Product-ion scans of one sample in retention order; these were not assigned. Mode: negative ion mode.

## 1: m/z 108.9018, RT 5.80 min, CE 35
50.646 83
56.289 80
65.928 68
66.366 66
68.462 68
69.788 91
75.361 76
75.498 84
81.869 71
97.718 74
102.375 100

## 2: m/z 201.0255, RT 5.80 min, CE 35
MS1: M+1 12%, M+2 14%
59.014 100
82.954 7
134.896 6
195.933 7
196.972 8

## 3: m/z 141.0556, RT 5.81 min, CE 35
59.014 100

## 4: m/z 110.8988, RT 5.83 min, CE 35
57.078 100
68.997 94
92.118 94

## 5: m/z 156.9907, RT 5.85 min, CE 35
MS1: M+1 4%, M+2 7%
59.014 100

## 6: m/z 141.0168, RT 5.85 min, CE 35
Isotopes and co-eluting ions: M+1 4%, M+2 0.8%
59.014 100

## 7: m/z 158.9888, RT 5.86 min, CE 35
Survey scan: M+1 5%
59.014 100
60.017 3
61.018 5

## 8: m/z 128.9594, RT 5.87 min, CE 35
57.034 100
58.003 53
75.910 55
118.870 61
120.860 59

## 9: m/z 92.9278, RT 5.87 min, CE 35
64.006 67
65.014 100
65.998 59
67.047 56
71.063 59

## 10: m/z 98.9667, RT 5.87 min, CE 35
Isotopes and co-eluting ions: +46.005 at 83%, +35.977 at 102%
60.993 100
62.961 29
64.408 27
67.747 26
68.996 34
72.515 28
82.702 27
90.770 28

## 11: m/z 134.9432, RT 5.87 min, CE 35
53.897 31
59.013 57
71.013 84
72.017 89
99.925 100
116.007 100

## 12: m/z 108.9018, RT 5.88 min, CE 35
59.414 100
66.893 82
75.862 76
77.719 80
81.907 89
95.522 76
95.526 96
96.658 82
97.731 85

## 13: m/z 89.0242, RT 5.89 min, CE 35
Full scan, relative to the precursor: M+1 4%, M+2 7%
50.968 19
52.021 20
55.078 20
58.965 19
89.024 100

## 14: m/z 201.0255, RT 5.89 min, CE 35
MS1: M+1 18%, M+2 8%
52.030 9
59.014 100
60.979 8
69.889 8
77.969 9
177.033 9
179.978 10

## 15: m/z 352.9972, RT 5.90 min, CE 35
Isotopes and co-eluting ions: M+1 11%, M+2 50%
53.064 18
59.013 97
59.027 20
81.901 19
101.948 19
117.119 20
118.876 18
155.082 27
156.990 28
263.001 100
313.860 18
339.416 18
344.195 18
352.998 25

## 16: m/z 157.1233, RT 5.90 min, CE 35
59.014 100

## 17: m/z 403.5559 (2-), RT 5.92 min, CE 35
68.388 3
78.959 100
96.969 7
109.094 3
113.370 3
134.047 44
158.925 10
174.979 3
211.001 5
251.755 3
272.957 7
315.023 5
339.079 7
346.056 4
382.550 3
481.753 3
728.155 8
738.072 3

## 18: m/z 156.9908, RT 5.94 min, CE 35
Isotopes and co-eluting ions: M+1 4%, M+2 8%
59.014 100

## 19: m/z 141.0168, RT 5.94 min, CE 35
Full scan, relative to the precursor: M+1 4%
59.014 100

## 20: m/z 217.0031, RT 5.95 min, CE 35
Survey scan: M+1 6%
59.014 100
123.860 3
174.992 25
217.002 6

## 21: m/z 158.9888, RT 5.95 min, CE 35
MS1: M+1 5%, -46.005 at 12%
59.014 100
60.017 3
61.018 5
88.040 4
115.087 2

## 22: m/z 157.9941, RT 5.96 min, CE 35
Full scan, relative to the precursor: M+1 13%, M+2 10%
59.014 100
60.017 33

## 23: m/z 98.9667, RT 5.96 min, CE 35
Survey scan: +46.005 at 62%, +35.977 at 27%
50.975 54
60.993 100
94.081 55
96.012 52

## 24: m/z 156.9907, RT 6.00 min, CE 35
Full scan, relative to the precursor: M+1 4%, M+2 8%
59.014 100

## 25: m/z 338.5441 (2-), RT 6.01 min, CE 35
78.959 100
89.024 44
96.969 31
100.040 18
111.020 96
142.050 21
158.925 82
176.935 9
211.652 6
272.957 17
274.093 36
275.096 7
282.038 14
290.968 13
305.018 9
354.058 11
384.984 10
402.994 37

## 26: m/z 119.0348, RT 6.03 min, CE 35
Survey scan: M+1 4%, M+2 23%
59.014 100

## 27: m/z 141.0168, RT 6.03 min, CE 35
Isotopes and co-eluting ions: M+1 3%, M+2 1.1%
59.014 100

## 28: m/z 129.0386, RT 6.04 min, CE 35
51.075 76
54.320 97
61.116 91
61.595 100
61.906 79
65.157 90
69.038 92
72.495 88
85.796 89
87.259 84
88.340 94
98.412 97
115.216 90
115.779 81
123.309 96

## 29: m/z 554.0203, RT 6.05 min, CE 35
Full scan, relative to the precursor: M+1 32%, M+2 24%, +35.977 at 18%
51.073 9
55.913 8
68.030 9
78.959 11
96.960 16
148.878 8
184.001 98
195.133 8
235.874 9
346.056 13
406.966 100
428.001 9
528.528 10

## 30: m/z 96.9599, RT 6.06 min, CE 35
60.993 6
78.959 7
79.957 56
96.960 100

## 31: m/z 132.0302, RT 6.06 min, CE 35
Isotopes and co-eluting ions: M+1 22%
71.014 66
72.993 8
88.040 100
115.003 48
132.029 24

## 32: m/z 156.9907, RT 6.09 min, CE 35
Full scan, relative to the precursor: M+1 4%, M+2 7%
59.014 100

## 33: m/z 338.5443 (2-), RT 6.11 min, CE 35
57.240 32
62.759 34
77.678 35
78.165 44
78.959 100
83.503 34
86.509 34
89.682 32
90.225 39
96.969 69
98.419 37
109.801 33
111.019 53
158.925 59
245.965 42
376.556 40
382.284 32
394.860 37

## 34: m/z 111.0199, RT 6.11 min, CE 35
55.733 21
57.329 20
59.833 18
66.690 18
67.284 20
77.749 19
78.959 100
82.566 20
83.891 20
86.241 22
104.170 22
111.019 52

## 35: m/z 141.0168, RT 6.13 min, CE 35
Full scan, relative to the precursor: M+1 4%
59.014 100

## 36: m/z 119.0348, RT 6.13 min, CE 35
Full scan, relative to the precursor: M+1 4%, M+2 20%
59.014 100

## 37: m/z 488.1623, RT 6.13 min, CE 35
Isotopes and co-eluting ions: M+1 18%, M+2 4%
102.056 21
128.035 25
146.045 100

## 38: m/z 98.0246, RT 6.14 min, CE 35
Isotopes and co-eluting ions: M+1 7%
60.993 15
78.959 19
79.957 28
98.024 100

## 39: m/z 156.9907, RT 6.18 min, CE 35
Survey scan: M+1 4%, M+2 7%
59.014 100

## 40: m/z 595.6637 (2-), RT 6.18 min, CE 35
78.959 63
88.040 6
96.969 12
111.020 16
158.925 39
176.936 8
207.077 5
272.957 21
305.018 10
323.028 12
384.984 21
402.994 42
442.194 15
586.657 5
595.663 100
603.263 16
788.331 12
789.334 5

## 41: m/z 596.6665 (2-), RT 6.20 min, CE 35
78.959 100
96.969 17
111.020 20
158.925 53
176.936 9
272.957 30
305.017 14
323.028 16
384.984 24
402.994 55
403.998 14
442.194 13
443.199 10
587.160 10
596.666 52
603.260 12
604.265 14
789.333 12

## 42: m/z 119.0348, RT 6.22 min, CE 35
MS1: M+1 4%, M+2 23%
59.014 100

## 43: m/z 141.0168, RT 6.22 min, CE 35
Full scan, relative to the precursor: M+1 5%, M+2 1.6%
59.014 100

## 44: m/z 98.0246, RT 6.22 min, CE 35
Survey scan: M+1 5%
56.023 31
78.959 99
91.115 33
98.024 100

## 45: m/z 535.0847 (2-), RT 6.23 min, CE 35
78.959 100
96.969 9
128.035 15
134.047 11
143.046 18
158.925 15
179.046 7
254.078 5
272.089 9
272.957 11
328.045 6
339.078 9
371.050 11
408.011 32
451.014 6
535.085 14
798.086 5
991.203 5

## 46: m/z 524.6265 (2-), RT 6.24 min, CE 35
78.959 83
96.969 20
111.019 11
128.035 33
128.071 13
158.925 48
189.088 66
272.958 31
300.120 28
305.018 13
323.028 15
384.984 26
402.994 83
515.620 13
516.122 13
524.626 100
646.256 29
647.263 12

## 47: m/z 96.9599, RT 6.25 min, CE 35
60.993 12
78.959 100
79.957 5
96.960 10

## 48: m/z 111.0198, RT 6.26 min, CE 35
51.170 37
57.788 31
63.047 32
67.503 37
67.529 34
68.271 30
78.959 62
82.384 41
93.346 32
111.019 100

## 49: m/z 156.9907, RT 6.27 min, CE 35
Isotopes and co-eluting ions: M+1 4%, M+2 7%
59.014 100

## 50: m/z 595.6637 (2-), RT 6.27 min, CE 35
78.959 66
96.969 10
111.020 13
128.035 5
158.925 39
176.935 7
207.077 6
272.957 22
305.017 9
323.028 14
384.983 19
402.994 41
442.194 13
586.658 7
595.663 100
603.261 15
788.332 9
789.338 5

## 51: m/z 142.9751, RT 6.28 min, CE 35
59.014 100
60.017 2
78.959 3

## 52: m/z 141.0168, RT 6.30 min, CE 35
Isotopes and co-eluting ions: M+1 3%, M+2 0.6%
59.014 100

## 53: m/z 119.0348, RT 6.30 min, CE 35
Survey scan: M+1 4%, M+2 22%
59.014 100

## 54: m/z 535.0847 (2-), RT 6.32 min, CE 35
78.959 100
96.969 10
128.035 10
143.045 14
149.065 8
150.007 8
155.812 9
158.925 10
216.217 10
219.757 9
259.022 12
272.957 14
308.773 9
319.869 8
400.007 10
408.012 19
529.220 9
535.083 9

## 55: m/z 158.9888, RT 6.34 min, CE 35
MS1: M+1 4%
59.014 100
60.017 3
61.018 5

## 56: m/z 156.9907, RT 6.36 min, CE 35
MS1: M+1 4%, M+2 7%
59.014 100
78.959 2

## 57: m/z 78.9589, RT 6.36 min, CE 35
53.859 3
62.964 7
71.659 3
78.959 100

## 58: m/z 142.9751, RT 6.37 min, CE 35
59.014 100
78.959 11
80.916 4
96.969 6

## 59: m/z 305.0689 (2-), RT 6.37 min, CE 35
58.029 10
74.024 37
96.969 10
99.056 29
128.035 100
133.014 12
143.046 90
146.046 11
153.066 10
160.007 11
169.062 10
173.543 16
175.018 10
179.046 29
197.056 9
210.088 27
254.079 29
272.089 37

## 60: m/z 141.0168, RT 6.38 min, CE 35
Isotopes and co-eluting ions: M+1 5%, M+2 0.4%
59.014 100

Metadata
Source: Vibrio cholerae
Acquired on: Thermo Fusion Orbitrap
Study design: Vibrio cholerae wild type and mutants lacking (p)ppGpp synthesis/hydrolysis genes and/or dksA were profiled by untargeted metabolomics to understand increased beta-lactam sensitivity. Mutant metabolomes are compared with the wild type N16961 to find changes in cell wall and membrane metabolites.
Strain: N16961 background
Method: hilic neg
Material: bacterial cells
Sample: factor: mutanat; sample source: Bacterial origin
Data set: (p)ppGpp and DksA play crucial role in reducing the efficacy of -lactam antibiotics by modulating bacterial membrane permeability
